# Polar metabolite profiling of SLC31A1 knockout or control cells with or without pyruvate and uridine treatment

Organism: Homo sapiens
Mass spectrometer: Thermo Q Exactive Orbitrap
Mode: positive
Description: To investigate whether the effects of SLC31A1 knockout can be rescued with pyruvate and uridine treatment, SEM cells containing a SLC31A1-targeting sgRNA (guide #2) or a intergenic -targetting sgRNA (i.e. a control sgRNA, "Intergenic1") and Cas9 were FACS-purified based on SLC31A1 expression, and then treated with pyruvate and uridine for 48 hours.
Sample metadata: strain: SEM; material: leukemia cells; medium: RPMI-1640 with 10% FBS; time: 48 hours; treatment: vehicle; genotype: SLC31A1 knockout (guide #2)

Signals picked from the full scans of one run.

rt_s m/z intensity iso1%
57 171.149 6.7e5 -
91 904.586 3.1e6 53
91 790.555 1.9e6 44
91 627.531 8.2e5 46
91 902.570 7.8e5 53
91 838.550 7.7e5 53
91 836.535 7.2e5 56
91 788.539 5.8e5 55
91 840.565 5.5e5 43
91 812.539 4.9e5 45
91 887.558 4.4e5 62
91 762.521 4.2e5 57
92 902.389 9.3e5 57
92 654.329 5.9e5 31
92 748.517 5.7e5 53
92 663.451 5.7e5 36
92 674.280 5.5e5 31
92 680.473 5.4e5 49
92 538.520 4.7e5 50
94 768.545 4.1e6 50
94 391.283 3.2e6 25
94 724.523 2.3e6 44
94 752.550 2.2e6 41
94 766.530 2.2e6 54
94 750.533 1.4e6 39
94 474.008 1.3e6 15
94 84.508 1.2e6 -
94 858.592 7.9e5 46
94 856.576 7.4e5 55
94 794.562 7.4e5 59
94 442.036 5.9e5 -
94 740.519 5.2e5 54
94 854.561 4.9e5 47
94 700.566 4.9e5 40
95 808.579 1.1e7 51
95 834.596 3.8e6 53
95 832.581 3.3e6 51
95 806.564 3.2e6 48
95 399.249 1.2e6 19
95 780.546 1.1e6 56
95 149.023 8.7e5 12
95 860.608 6.1e5 49
95 312.326 5.1e5 23
95 804.548 4.7e5 54
96 810.595 1.3e7 49
96 758.561 1.3e7 50
96 376.258 9.2e6 22
96 782.562 8.6e6 46
96 784.578 6.9e6 49
96 434.311 3.9e6 26
96 836.606 3.3e6 50
96 794.599 2.7e6 49
96 163.075 2.5e6 12
96 768.582 2.5e6 47
96 730.534 2.4e6 52
96 744.550 1.8e6 50
96 756.545 1.3e6 53
96 766.566 1.1e6 50
96 792.583 1.1e6 56
96 343.153 1.0e6 28
96 718.533 9.5e5 45
96 352.159 9.3e5 13
96 716.554 8.7e5 49
96 796.577 6.9e5 65
96 800.610 6.4e5 41
96 84.284 6.3e5 -
96 118.065 5.3e5 -
96 89.842 5.1e5 -
96 421.316 4.5e5 29
96 105.033 4.4e5 -
96 754.529 4.3e5 -
96 818.600 4.2e5 52
98 760.577 3.9e7 46
98 786.594 2.8e7 50
98 732.550 2.1e7 43
98 393.285 1.9e7 22
98 149.060 1.1e7 12
98 706.533 3.8e6 46
98 315.122 3.7e6 18
98 332.148 3.7e6 22
98 746.565 3.0e6 43
98 718.569 2.4e6 44
98 772.577 2.2e6 45
98 796.614 2.2e6 49
98 746.602 2.1e6 49
98 84.508 1.8e6 -
98 311.185 1.8e6 19
98 704.518 1.4e6 39
98 87.399 1.3e6 -
98 774.592 1.3e6 53
98 81.394 1.0e6 -
98 84.620 8.5e5 -
98 360.180 7.4e5 23
98 87.511 6.6e5 -
98 90.066 5.9e5 -
98 798.592 5.6e5 45
98 820.616 5.3e5 62
98 692.552 5.1e5 40
98 830.565 5.0e5 -
98 776.574 5.0e5 69
98 822.630 4.6e5 40
98 690.536 4.4e5 48
98 81.505 4.4e5 -
99 788.608 1.2e7 -
99 744.586 1.4e6 44
99 184.073 7.6e5 -
99 171.138 5.5e5 -
101 701.552 1.2e6 34
101 705.577 1.0e6 22
101 862.619 7.1e5 51
101 675.537 4.7e5 -
104 309.226 4.9e5 -
105 703.569 8.3e6 41
107 524.371 1.3e6 29
108 251.185 9.4e5 14
108 522.355 4.8e5 26
110 496.339 6.5e5 31
113 789.613 5.2e6 27
113 772.613 6.6e5 -
113 815.630 6.5e5 -
113 87.623 4.4e5 -
114 83.060 1.2e6 -
114 774.629 5.4e5 -
119 264.078 9.7e5 16
122 335.105 3.5e6 16
122 160.043 2.6e6 7
122 176.071 1.3e6 -
125 225.196 8.2e5 15
128 226.180 2.4e6 14
128 459.067 2.2e6 23
128 244.190 1.5e6 15
131 348.064 1.1e6 17
132 212.165 4.4e5 13
134 198.128 6.2e5 13
134 344.226 4.4e5 -
135 184.060 8.9e5 -
135 222.032 5.7e5 14
135 300.201 5.6e5 13
135 445.051 5.2e5 23
135 249.134 5.0e5 10
138 238.082 2.9e6 13
138 192.159 2.6e6 10
138 256.175 4.9e5 -
138 325.102 4.8e5 23
140 239.066 7.5e6 11
140 239.149 1.8e6 12
140 195.076 7.8e5 11
140 404.074 7.1e5 16
140 813.678 4.8e5 54
144 195.123 3.5e6 9
150 167.081 2.2e7 9
150 149.071 2.7e6 -
150 121.076 1.9e6 7
150 169.097 1.6e6 9
150 431.035 5.1e5 26
152 138.091 9.9e5 8
152 114.091 5.2e5 -
155 323.086 9.3e5 16
156 366.074 2.6e6 16
156 151.096 1.5e6 7
156 351.081 6.0e5 -
156 168.123 4.5e5 -
158 124.063 7.8e5 8
161 166.097 5.4e6 -
162 417.020 9.6e5 19
162 144.982 8.7e5 6
162 251.102 4.3e5 17
165 183.076 1.3e6 8
165 201.087 6.2e5 -
167 102.055 2.0e6 4
167 190.098 1.2e6 11
167 304.299 4.4e5 23
168 166.097 1.3e7 -
170 155.082 2.0e6 8
171 256.093 1.8e6 11
171 200.055 4.5e5 -
173 123.055 1.2e6 8
179 313.102 6.6e5 13
183 167.101 1.1e6 -
183 246.170 5.9e5 13
185 162.076 4.4e5 -
186 594.040 4.5e5 26
188 873.915 1.7e6 35
188 878.871 1.2e6 38
188 307.216 6.8e5 24
189 466.906 1.6e6 17
191 450.932 4.0e6 16
191 139.087 1.0e6 9
191 125.071 5.7e5 -
191 482.904 4.5e5 -
192 137.071 1.4e6 8
194 289.091 4.0e6 13
194 127.039 3.7e6 6
194 290.087 8.3e5 9
194 201.087 6.5e5 -
195 185.092 5.3e7 9
195 101.071 1.6e6 4
195 186.076 6.5e5 -
198 170.081 2.0e6 8
198 477.949 1.4e6 18
